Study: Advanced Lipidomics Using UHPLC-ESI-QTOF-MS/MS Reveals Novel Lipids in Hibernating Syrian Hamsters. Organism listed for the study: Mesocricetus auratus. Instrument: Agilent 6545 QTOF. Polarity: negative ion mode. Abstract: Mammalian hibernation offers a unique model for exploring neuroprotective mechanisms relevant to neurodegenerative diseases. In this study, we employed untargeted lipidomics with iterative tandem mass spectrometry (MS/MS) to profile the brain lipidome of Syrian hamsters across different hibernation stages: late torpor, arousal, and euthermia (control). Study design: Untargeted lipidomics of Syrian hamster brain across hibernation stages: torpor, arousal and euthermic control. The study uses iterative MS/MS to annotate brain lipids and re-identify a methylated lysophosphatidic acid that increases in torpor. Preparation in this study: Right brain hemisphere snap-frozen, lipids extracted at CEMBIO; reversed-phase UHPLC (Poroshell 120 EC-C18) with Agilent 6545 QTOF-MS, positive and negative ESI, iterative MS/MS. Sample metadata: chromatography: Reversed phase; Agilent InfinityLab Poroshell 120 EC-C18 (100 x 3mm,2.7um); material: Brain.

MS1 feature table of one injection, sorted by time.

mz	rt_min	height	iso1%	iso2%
303.083	0.67	1.1e5	12	2
285.073	0.67	5.5e4	13	-
255.232	0.67	1.4e4	18	-
96.009	0.67	4.8e3	-	-
325.065	0.67	4.4e3	-	-
195.992	0.69	1.1e4	-	-
500.083	0.69	5.3e3	-	-
122.969	0.71	8.8e4	-	-
128.035	0.71	8.3e4	5	-
174.041	0.71	6.7e4	-	-
152.002	0.71	3.9e4	-	-
166.018	0.71	3.7e4	-	-
130.051	0.71	2.9e4	-	-
100.968	0.71	2.9e4	-	-
115.004	0.71	1.3e4	-	-
79.957	0.71	1.2e4	-	-
133.014	0.71	1.0e4	-	-
94.981	0.71	8.0e3	-	-
96.960	0.71	7.3e3	-	-
117.019	0.71	6.5e3	-	-
131.034	0.71	5.9e3	-	-
161.045	0.71	5.8e3	-	-
188.057	0.71	5.5e3	-	-
314.019	0.71	4.7e3	-	-
105.019	0.71	4.5e3	-	-
173.045	0.71	4.5e3	-	-
240.018	0.71	4.5e3	-	-
115.040	0.71	4.4e3	-	-
173.081	0.71	4.2e3	-	-
87.045	0.71	4.1e3	-	-
99.045	0.71	4.1e3	-	-
123.969	0.71	3.9e3	-	-
115.076	0.71	3.9e3	-	-
146.046	0.73	1.6e4	-	-
132.030	0.73	1.4e4	-	-
102.056	0.73	1.1e4	-	-
85.029	0.73	8.2e3	-	-
111.045	0.73	6.4e3	-	-
203.092	0.73	5.8e3	-	-
113.024	0.73	4.4e3	-	-
87.008	0.73	4.1e3	-	-
129.019	0.73	3.9e3	-	-
89.025	0.74	1.3e5	3	-
118.992	0.74	8.0e4	-	-
162.982	0.74	3.7e4	-	-
179.056	0.74	3.6e4	6	-
88.040	0.74	3.2e4	-	-
124.007	0.74	2.6e4	-	-
112.986	0.74	1.4e4	-	-
955.971	0.74	1.2e4	17	26
1083.983	0.74	4.7e3	-	-
141.017	0.76	4.0e4	-	-
145.062	0.76	3.6e4	6	19
59.014	0.76	1.6e4	-	-
156.991	0.76	7.8e3	-	-
114.056	0.76	7.0e3	-	-
112.051	0.76	6.8e3	-	-
1083.896	0.76	5.7e3	-	-
172.025	0.76	5.7e3	-	-
1081.898	0.76	5.3e3	-	-
127.051	0.76	4.2e3	-	-
134.047	0.76	4.1e3	-	-
189.113	0.78	2.8e4	8	-
111.020	0.78	1.9e4	-	-
145.087	0.78	1.5e4	-	-
118.051	0.78	1.1e4	-	-
151.026	0.78	9.2e3	-	-
104.035	0.78	9.0e3	-	-
200.129	0.78	4.6e3	-	-
169.086	0.80	1.6e4	11	-
171.102	0.80	1.3e4	-	-
130.087	0.80	1.2e4	-	-
125.097	0.80	1.2e4	-	-
99.082	0.80	4.5e3	-	-
381.191	0.81	1.5e4	20	-
365.196	0.81	1.2e4	25	-
195.102	0.81	7.8e3	-	-
85.008	0.81	5.8e3	-	-
228.124	0.81	5.7e3	-	-
164.071	0.81	5.5e3	-	-
383.207	0.81	5.1e3	25	-
363.181	0.81	4.8e3	32	-
159.102	0.81	4.5e3	-	-
135.031	0.83	1.6e4	8	-
173.118	0.83	1.6e4	-	-
291.146	0.83	7.2e3	-	-
367.212	0.83	6.7e3	30	-
347.186	0.83	4.6e3	24	-
185.118	0.85	9.7e3	-	-
197.118	0.85	6.6e3	-	-
229.144	0.85	4.9e3	-	-
187.134	0.87	1.2e4	-	-
349.202	0.87	9.6e3	25	-
287.149	0.87	7.0e3	-	-
351.217	0.89	1.4e4	25	-
307.191	0.89	9.7e3	24	-
207.102	0.89	7.6e3	15	-
225.113	0.89	7.4e3	12	-
293.175	0.89	6.4e3	-	-
183.102	0.89	6.1e3	-	-
